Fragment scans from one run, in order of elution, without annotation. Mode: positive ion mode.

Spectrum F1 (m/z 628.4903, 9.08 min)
strong (>30%): 112.0316 158.9661 266.0006 294.3470 311.2559 315.1560 343.1874 347.2222 355.1684 374.2343 453.3882 492.7115 515.8683 610.4236 624.9087 625.5037 625.9431 626.4786

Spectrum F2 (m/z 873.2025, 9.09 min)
strong (>30%): 226.9526 333.9510 362.9251 469.9227 498.9000 559.5082 559.5381 587.3593 809.6251 869.6560 870.1244 870.6642 871.6105 871.6690
medium (5-30%): 132.8760 430.9146 634.8725 844.6122

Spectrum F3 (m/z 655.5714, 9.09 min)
strong (>30%): 105.0714 181.9502 201.0248 226.9531 262.0110 265.1360 265.9591 333.1738 345.1983 346.2160 360.2201 361.2398 401.2386 403.2442 589.4823 629.4570 653.1088 653.4631

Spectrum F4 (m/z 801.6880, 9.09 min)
strong (>30%): 226.9557 545.3542 799.6320
medium (5-30%): 129.9885 198.0081 309.1238 337.2040 362.8441 367.2133 465.3036 489.3136 543.3555 547.4144 645.4424 686.1058 773.0543 781.8647 799.5485

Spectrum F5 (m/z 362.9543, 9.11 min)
strong (>30%): 90.9741 105.0673 143.1082 158.9663 195.0949 226.9490 233.1133 243.1006 297.1247 297.1590 351.6964 361.1833 361.2724
medium (5-30%): 106.9448 160.1364 171.1137 177.1462 233.8486

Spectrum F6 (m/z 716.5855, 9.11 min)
strong (>30%): 173.1545 185.1371 226.9507 264.1818 265.9628 272.1950 390.2444 440.9471 647.5177 713.5463 714.4355 714.5565
medium (5-30%): 142.9417 189.1252 197.1164 214.1616 447.9005 601.4515

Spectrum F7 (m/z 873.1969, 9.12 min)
strong (>30%): 226.9501 265.9600 362.9215 869.6230 869.6672 870.6363 871.6525
medium (5-30%): 401.9333 498.9238 566.8854 581.3268 599.4703 674.4933 702.8610 790.1217 831.5734 857.7357 870.6981

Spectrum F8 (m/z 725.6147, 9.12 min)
strong (>30%): 417.2243 429.2832 675.4439 685.4357 686.4489 688.5043 705.8333 706.1744 706.2958 706.4913 709.4755 713.0659 715.3777 720.0966 722.4600 722.5216 723.5572 723.6677

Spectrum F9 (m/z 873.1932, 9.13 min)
strong (>30%): 226.9532 228.9509 265.9620 362.9272 430.9122 559.5074 566.8851 869.6409 870.6060 870.6560 871.6216 871.6651
medium (5-30%): 158.9639 401.9418 605.8989 727.4941 810.6155 834.5722

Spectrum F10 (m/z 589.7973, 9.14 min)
strong (>30%): 181.9496 191.1068 215.1788 265.9680 276.1703 280.2622 301.9314 305.1576 333.1982 334.2008 504.3169 519.2655 521.3961 558.3884 570.3923 586.7985 587.4656 587.5423

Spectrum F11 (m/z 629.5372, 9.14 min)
strong (>30%): 191.0292 317.1720 347.2199 559.3749
medium (5-30%): 188.1522 218.0557 269.3221 273.1702 318.1769 345.2032 373.2398 488.3159 559.5384 597.4293 609.4017 609.7601 625.8829 627.7001

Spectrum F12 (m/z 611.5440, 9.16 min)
strong (>30%): 213.0457 241.0707 255.2273 267.1600 289.1060 314.2798 325.1920 328.2091 329.2054 589.3876 589.4221 589.7352 590.0660 590.4260 608.4138 609.4094 609.5532 609.7440

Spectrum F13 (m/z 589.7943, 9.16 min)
strong (>30%): 128.0806 205.1415 226.9538 252.8819 265.9905 275.1608 289.1601 291.1823 321.9834 332.2222 366.1456 437.8148 586.4178 586.4608 586.9032 586.9385 587.4307 587.5469

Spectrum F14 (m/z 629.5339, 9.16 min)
strong (>30%): 317.1728 318.1670 345.2038 347.2188 559.3677 560.3830 627.5020 627.9536
medium (5-30%): 132.9855 191.0295 253.1758 263.0469 274.2820 297.1508 321.2427 346.2334 515.3754 559.4165

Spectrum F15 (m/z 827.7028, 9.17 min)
strong (>30%): 226.9523 825.6302
medium (5-30%): 201.8396 260.2618 278.0691 298.1972 355.0704 419.0225 469.9238 504.3075 560.3774 627.4854 695.3401 791.0721 824.5864 824.6299 824.6703 825.1005

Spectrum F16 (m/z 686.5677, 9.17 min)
strong (>30%): 401.2300
medium (5-30%): 158.9827 226.9541 265.9665 362.9345 382.7758 399.2175 402.2276 403.2420 415.2657 431.2859 537.3597 619.4819 666.7916 683.4813 683.5370 684.5327 686.5734

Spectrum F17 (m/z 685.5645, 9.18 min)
strong (>30%): 401.2289 402.2316
medium (5-30%): 90.9851 155.0682 158.9668 226.9474 249.1079 294.1626 317.1683 361.8399 431.2951 618.4379 660.6854 667.4547 681.5432 682.4520 682.5399 683.4956

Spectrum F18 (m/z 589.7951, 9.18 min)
strong (>30%): 158.9614 165.1340 201.1285 225.1064 226.9411 266.9970 278.1489 383.1925 395.3586 517.3550 521.4201 543.4260 552.4272 557.0359 586.8997 587.4219 587.4666 587.5492

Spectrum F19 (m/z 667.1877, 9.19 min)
strong (>30%): 158.9578 226.9513 306.9973 345.1956 365.1353 383.2054 430.9216 534.3635 637.7572 647.4476 663.7609 664.1298 664.4855 664.9097 664.9584 665.4660 665.5023 665.5137

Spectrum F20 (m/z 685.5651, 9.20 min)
strong (>30%): 401.2287 402.2320
medium (5-30%): 137.0966 158.9679 265.1418 343.1373 373.2039 377.2398 393.8893 403.2372 431.2791 482.3451 566.4103 661.4519 667.4657 682.5254 683.5059 685.5710

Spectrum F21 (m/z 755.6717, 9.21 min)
strong (>30%): 177.0530 226.9558 304.9754 325.1602 353.0915 365.1345 420.8895 447.9034 629.4779 664.0840 685.5104 686.4644 711.3854 717.9840 727.5037 752.5450 753.0361 753.5722

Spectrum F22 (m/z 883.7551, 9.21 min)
strong (>30%): 158.9654 226.9563 258.9634 265.9657 294.9443 299.1943 581.4976 628.3901 629.3887 631.4235 725.5328 796.7569 849.4482 860.9158 867.6154 880.6228 881.6755 882.1279

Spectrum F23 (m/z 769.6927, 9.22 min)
strong (>30%): 226.9499 767.5865
medium (5-30%): 106.9383 158.1666 158.9631 159.9693 265.9601 362.9318 399.2869 430.9196 458.2961 485.2805 633.5015 661.4885 663.1261 732.0391 766.1675 767.5073

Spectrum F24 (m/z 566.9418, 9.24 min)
strong (>30%): 158.9684 226.9528
medium (5-30%): 129.9853 232.9431 294.9445 304.9840 324.1541 362.9284 364.9240 365.1367 419.2520 430.9116 563.4480 563.8635 564.4028 564.4936 564.9417 565.4156

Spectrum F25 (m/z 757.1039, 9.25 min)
strong (>30%): 755.5216 755.5950
medium (5-30%): 158.9609 216.9232 226.9517 265.9710 498.8923 521.4541 664.5170 691.4644 719.3994 726.1837 727.5106 741.7096 753.5770 754.5762 754.6274 754.9865

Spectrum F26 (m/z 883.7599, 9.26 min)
strong (>30%): 158.9615 226.9530 265.9622 267.1834 303.1190 362.9116 419.2386 430.9263 599.4103 629.3973 631.4187 667.0004 734.4865 788.5299 848.5805 867.8177 881.1133 881.6152

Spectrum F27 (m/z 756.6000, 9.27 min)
strong (>30%): 158.9630 226.9497 265.9622 365.1394 469.9314 499.3727 501.2789 719.9893 724.2215 725.0619 727.4917 752.5659 753.5690 753.6190 754.5236 754.5466 754.5706 754.8904

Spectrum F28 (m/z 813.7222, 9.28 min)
strong (>30%): 158.9604 167.1051 170.0666 207.2377 226.9541 270.9991 336.9186 337.1194 401.9409 469.9213 542.0683 605.8900 747.0296 760.8107 809.9008 810.2141 810.5652 811.6072

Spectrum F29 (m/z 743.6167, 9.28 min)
strong (>30%): 129.9866 226.9554 265.9615 401.9359 741.5120 742.0065
medium (5-30%): 362.9319 401.9641 430.9098 463.3634 469.9164 485.2866 541.2861 686.1461 740.4995 740.5539 741.1983 741.3987

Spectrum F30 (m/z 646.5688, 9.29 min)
strong (>30%): 265.9607 361.2345 578.5089 608.4218 643.4416 643.4857 643.9639 644.4827
medium (5-30%): 129.9964 175.9620 317.2380 537.5867 576.4990 589.4001 600.2864 614.3902 644.1434 646.5781

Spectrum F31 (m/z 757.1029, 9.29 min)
strong (>30%): 226.9496 265.9594 753.6260 755.5258 755.5910
medium (5-30%): 362.9231 430.9208 447.2946 449.2903 469.9381 471.3054 568.8691 570.3309 692.5771 696.1937 706.0347 709.1387 754.5057

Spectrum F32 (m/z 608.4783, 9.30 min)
strong (>30%): 129.9877 141.0598 149.1312 158.9668 198.9966 271.9786 302.1700 327.2037 351.2294 434.9906 577.5053 589.4125 590.0645 590.4123 599.4678 605.4778 605.9412 606.4161

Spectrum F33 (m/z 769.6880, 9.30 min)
strong (>30%): 158.9647 226.9530
medium (5-30%): 90.9780 173.1063 227.9605 265.9636 294.9351 430.9228 438.2066 485.2769 516.3627 638.4120 680.1219 706.6319 739.5098 765.5685 767.5191 767.5717

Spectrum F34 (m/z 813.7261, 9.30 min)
strong (>30%): 226.9527 227.0320 228.9837 234.1065 253.8508 265.9576 430.2671 461.2253 529.3362 557.4164 728.0042 787.5278 809.0126 809.6193 810.5948 811.0700 811.5944 811.6507

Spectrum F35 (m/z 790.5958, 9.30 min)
strong (>30%): 756.5231 757.0264 788.5792
medium (5-30%): 135.0036 226.9507 265.9638 353.0952 422.2818 430.9022 463.3032 720.5938 758.5362 765.2156 770.2020 786.5825 787.5684 787.5909 789.0672

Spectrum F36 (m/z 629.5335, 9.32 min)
strong (>30%): 317.1722
medium (5-30%): 168.1064 221.9106 222.9961 234.9286 318.1764 319.2172 333.1983 345.2033 347.2184 347.2657 348.2249 373.2269 375.2481 427.3352 561.4989 617.4149 626.9495

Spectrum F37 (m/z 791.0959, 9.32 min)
strong (>30%): 226.9523 756.5295 757.0353 757.5276
medium (5-30%): 77.9564 90.9775 339.1778 362.9253 383.2354 393.2186 428.3100 707.8216 757.1315 758.0297 758.5225 787.5688 788.5652 789.5838

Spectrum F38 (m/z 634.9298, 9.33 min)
strong (>30%): 158.9646 226.9485 362.9255
medium (5-30%): 129.9944 265.9619 294.9356 319.1923 322.2514 355.2957 408.2893 430.9189 602.4067 602.8953 631.4808 632.4848 632.7773 633.0906 633.4205

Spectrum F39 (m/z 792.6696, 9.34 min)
strong (>30%): 756.5290 757.0310 757.5347 758.0276
medium (5-30%): 129.9852 137.1364 217.0061 226.9534 381.1406 482.3183 513.3210 711.4725 758.5251 773.1638 790.0903 790.5314 790.9310 791.0413

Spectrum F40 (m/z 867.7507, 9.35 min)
strong (>30%): 129.9897 158.9652 173.1458 217.0775 226.9478 328.1724 344.1810 362.9178 547.3734 605.3939 613.3953 614.4269 615.4117 799.7862 840.0825 864.6050 864.6525 865.6461

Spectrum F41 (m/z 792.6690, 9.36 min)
strong (>30%): 756.5280 757.0351 757.5332
medium (5-30%): 155.1873 226.9533 265.9608 385.2019 469.3498 482.3149 485.3506 611.4022 719.0245 758.0345 760.0467 769.7723 788.5695 789.5762 790.5663

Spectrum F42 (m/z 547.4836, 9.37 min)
strong (>30%): 263.1622
medium (5-30%): 92.0925 109.0708 115.8481 124.0820 135.1155 205.0394 211.0684 217.0764 228.9629 237.1163 264.1615 317.2169 343.2444 414.0883 431.2952 544.3905 545.4393

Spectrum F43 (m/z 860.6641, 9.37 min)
strong (>30%): 792.5967 793.5999 857.6707
medium (5-30%): 129.9874 178.0709 226.9490 265.9628 291.2087 337.1012 419.2474 575.3647 718.4982 792.7028 793.7351 794.6057 795.6026 841.2449 858.6699

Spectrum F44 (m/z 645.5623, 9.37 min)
strong (>30%): 361.2340
medium (5-30%): 129.9837 158.9605 226.9932 233.0689 235.0944 284.2583 317.1850 329.3297 357.7254 362.2358 366.1769 445.1401 485.2936 575.4814 642.5045 642.9229 643.4725

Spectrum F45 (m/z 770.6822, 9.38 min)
strong (>30%): 226.9515 262.2528 362.9259 365.1325 430.9115 572.5445
medium (5-30%): 158.9635 265.9613 280.2591 485.2890 498.8976 590.5485 736.5142 752.6010 753.6055 768.0275 768.6152 769.0215

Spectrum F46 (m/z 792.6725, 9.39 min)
strong (>30%): 756.5257 757.0307 757.5366
medium (5-30%): 107.0842 158.9620 226.9470 239.1687 464.2902 482.3131 485.2776 621.4181 659.7806 699.4708 756.6575 756.7171 758.0250 758.5352 789.5844

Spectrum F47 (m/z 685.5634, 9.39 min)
strong (>30%): 401.2284 402.2319
medium (5-30%): 154.8107 158.9627 230.7924 261.1127 265.9595 285.1334 361.2282 375.2164 377.2236 403.2373 656.4341 667.1290 667.4676 683.4771 683.5300 683.9673

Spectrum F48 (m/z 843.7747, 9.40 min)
strong (>30%): 226.9470 433.3423 434.3470 841.6027 841.6624
medium (5-30%): 129.9871 158.9615 265.9631 321.1882 362.9321 401.9332 407.3171 756.5198 757.0462 757.5342 758.0201 839.6559 840.6540

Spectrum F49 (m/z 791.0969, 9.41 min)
strong (>30%): 756.5287 757.0273 758.0363
medium (5-30%): 226.9498 265.9602 401.9366 469.9254 634.8857 748.1227 757.5258 757.7960 758.5336 759.5535 771.7664 787.6093 788.5687 789.4550 789.5781

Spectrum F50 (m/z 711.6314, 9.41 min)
strong (>30%): 153.0618 158.9630 226.9494 265.9814 294.9549 336.9552 401.2257 429.2635 488.8924 535.4083 577.4772 578.4716 643.5533 686.1633 708.0098 709.5573 709.5914 710.0120

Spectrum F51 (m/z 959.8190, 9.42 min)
strong (>30%): 149.0124 158.9652 226.9500 304.9644 362.9260 430.9200 556.8725 701.4870 873.6363 874.1149 955.6716
medium (5-30%): 243.9400 361.2090 391.2499 486.9114 555.2454 629.3933 763.5285

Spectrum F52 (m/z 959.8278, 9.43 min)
strong (>30%): 76.0528 158.9671 226.9519 265.9655 430.9184 469.9238 675.3942 872.6036 898.6533 957.6985 957.7448
medium (5-30%): 172.0331 362.9230 367.0304 378.8270 456.3242 792.5973 931.1989

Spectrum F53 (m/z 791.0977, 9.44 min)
strong (>30%): 756.5331 757.0339 757.5317
medium (5-30%): 226.9504 265.9680 362.9288 379.9201 430.9199 469.9195 537.9060 566.8795 687.0594 754.2719 758.0271 758.5563 787.5974 788.5820 789.5898

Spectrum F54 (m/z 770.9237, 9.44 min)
strong (>30%): 226.9542 362.9285 430.9129
medium (5-30%): 158.9659 262.2493 263.2549 265.9595 294.9380 363.1809 498.8960 566.8893 590.5429 634.8765 702.8627 725.1920 752.6064 767.6013 767.6082

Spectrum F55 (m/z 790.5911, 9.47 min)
strong (>30%): 756.5233 757.0310 757.5281
medium (5-30%): 158.9651 184.0728 216.9266 226.9500 226.9988 362.9264 368.1844 430.9112 537.9318 725.5462 757.2706 758.0285 787.5358 787.5916 788.5735

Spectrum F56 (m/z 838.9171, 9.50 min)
strong (>30%): 226.9527 362.9263
medium (5-30%): 117.0739 129.9925 146.9231 158.9638 227.9631 239.9674 265.9676 294.9389 301.7189 363.9199 430.9176 639.4561 789.3745 801.5979 836.0740 836.5912

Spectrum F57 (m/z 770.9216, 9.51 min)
strong (>30%): 158.9642 226.9525
medium (5-30%): 227.9567 250.2514 262.2570 263.2574 271.1706 280.2604 294.9395 362.9301 422.8930 430.9146 431.9236 485.2837 744.2108 748.5245 767.6252 768.8599

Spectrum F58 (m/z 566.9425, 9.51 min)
strong (>30%): 158.9647 226.9535
medium (5-30%): 50.0005 89.9850 90.9751 121.0117 160.9707 232.9256 251.1220 253.0480 271.2459 294.9398 302.2061 310.3145 357.1441 362.9208 501.2654 532.8327

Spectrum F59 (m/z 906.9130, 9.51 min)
strong (>30%): 226.9536 362.9269 430.9161 498.9101 566.8890 634.8722 702.8682
medium (5-30%): 280.1905 294.9337 431.9202 575.4504 636.5730 770.9100 787.8332 872.6467 873.6157 903.6558 903.7044

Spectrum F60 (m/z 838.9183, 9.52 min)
strong (>30%): 158.9625 226.9521 362.9278
medium (5-30%): 107.9797 151.9031 184.8912 204.8065 220.9023 294.9409 336.9195 349.1986 430.9123 432.9249 463.1934 544.8466 756.5219 809.4277 836.0814

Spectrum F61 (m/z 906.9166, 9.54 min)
strong (>30%): 226.9509 362.9295 430.9109 498.9019 566.8830
medium (5-30%): 367.0878 567.9140 634.8761 635.8773 702.8562 770.8447 872.6174 873.6243 902.7089 903.5830 903.6436 903.6989 904.6165

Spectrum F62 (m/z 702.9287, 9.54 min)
strong (>30%): 226.9518 362.9275 430.9150
medium (5-30%): 158.9627 227.2815 227.9534 294.9445 298.9305 401.9389 431.9160 498.9004 566.8904 593.3777 677.2542 682.4678 700.5094
weak (<5%): 362.7043 365.1295

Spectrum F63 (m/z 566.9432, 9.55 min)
strong (>30%): 158.9638 226.9498
medium (5-30%): 90.9737 116.9420 133.1485 158.0190 190.1623 202.9374 226.9989 281.2885 282.2737 294.9305 311.3123 362.9225 406.8279 430.9203 563.9092 565.4124

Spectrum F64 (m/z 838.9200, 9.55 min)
strong (>30%): 158.9637 226.9507 362.9263
medium (5-30%): 124.9383 260.2157 294.9390 295.8054 430.9120 431.9176 498.8968 531.4072 662.6240 673.9642 702.8591 812.5505 835.5433
weak (<5%): 350.2199 757.5444

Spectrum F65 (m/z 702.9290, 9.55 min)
strong (>30%): 158.9629 226.9502
medium (5-30%): 90.9762 97.0229 226.9853 227.9555 265.9530 278.1655 294.9380 362.9254 365.1329 430.9211 659.4337 672.5040 700.4680
weak (<5%): 160.9698 330.0477 654.4134

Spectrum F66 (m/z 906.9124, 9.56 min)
strong (>30%): 158.9639 226.9516 430.9124
medium (5-30%): 159.9634 272.2179 294.9405 362.9233 362.9671 431.9180 498.8960 498.9456 566.8989 634.8781 770.8553 872.6147 873.1086 885.9269 903.6888

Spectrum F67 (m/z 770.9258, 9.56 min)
strong (>30%): 158.9637 226.9514
medium (5-30%): 262.2550 294.9366 430.9113 485.2682 768.5348
weak (<5%): 74.0611 171.9673 185.1150 245.2438 301.2304 347.3752 362.9286 362.9718 363.9259 435.1521 437.1870

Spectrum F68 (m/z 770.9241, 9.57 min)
strong (>30%): 158.9640 226.9512
medium (5-30%): 90.9752 159.9631 169.0800 227.9535 294.9365 320.8614 362.9253 363.9171 364.9334 400.2532 430.9098 629.4357 767.5868
weak (<5%): 216.9269 432.8988 434.9285

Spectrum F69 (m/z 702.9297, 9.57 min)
strong (>30%): 226.9507 362.9246 430.9142
medium (5-30%): 158.9643 227.9547 294.9375 634.8774
weak (<5%): 142.9698 364.9345 365.1426 431.2702 431.3693 432.9124 498.8988 566.8840 589.7363 667.4950 676.4554

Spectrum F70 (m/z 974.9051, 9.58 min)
strong (>30%): 226.9526 362.9252 430.9121
medium (5-30%): 158.9652 227.9562 294.9370 430.9853 498.8954 566.8835 634.8898 702.8577 971.7094
weak (<5%): 91.0535 253.9111 286.9855 301.2088 345.0075 665.4686

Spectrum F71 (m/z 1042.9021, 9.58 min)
strong (>30%): 226.9524 362.9259 430.9133
medium (5-30%): 158.9661 211.2301 227.9541 265.9597 286.9926 308.9902 363.9319 431.9081 498.8972 566.8863 634.8835 635.8842 702.8611 770.8455 794.2781

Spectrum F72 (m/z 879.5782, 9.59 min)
strong (>30%): 286.9915
medium (5-30%): 152.9117 158.9633 204.1320 226.9523 257.0896 265.9620 287.9933 298.9055 305.0037 325.2033 362.9231 374.2498 401.9395 437.2126 437.8863 455.0369 877.6395

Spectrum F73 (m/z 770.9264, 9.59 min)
strong (>30%): 158.9660 226.9508
medium (5-30%): 90.9773 228.9531 294.9374 362.9272 363.9295 430.9159 498.9084
weak (<5%): 81.9841 171.8582 175.8303 227.9515 431.9066 507.2831 602.9794 634.8636 710.4760

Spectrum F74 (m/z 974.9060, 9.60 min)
strong (>30%): 226.9509 362.9247 430.9111 498.9013 566.8892 702.8655
medium (5-30%): 158.9618 294.9366 431.9137 432.9189 634.8726 703.8738 770.8538 771.8530 805.3621 838.8381 906.8075 911.5172

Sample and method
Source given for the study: LapTop
Instrument: maXis
Study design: 47 runs from 96-well plate positions, measured on a maXis instrument.
Study: LapTop v2
Repository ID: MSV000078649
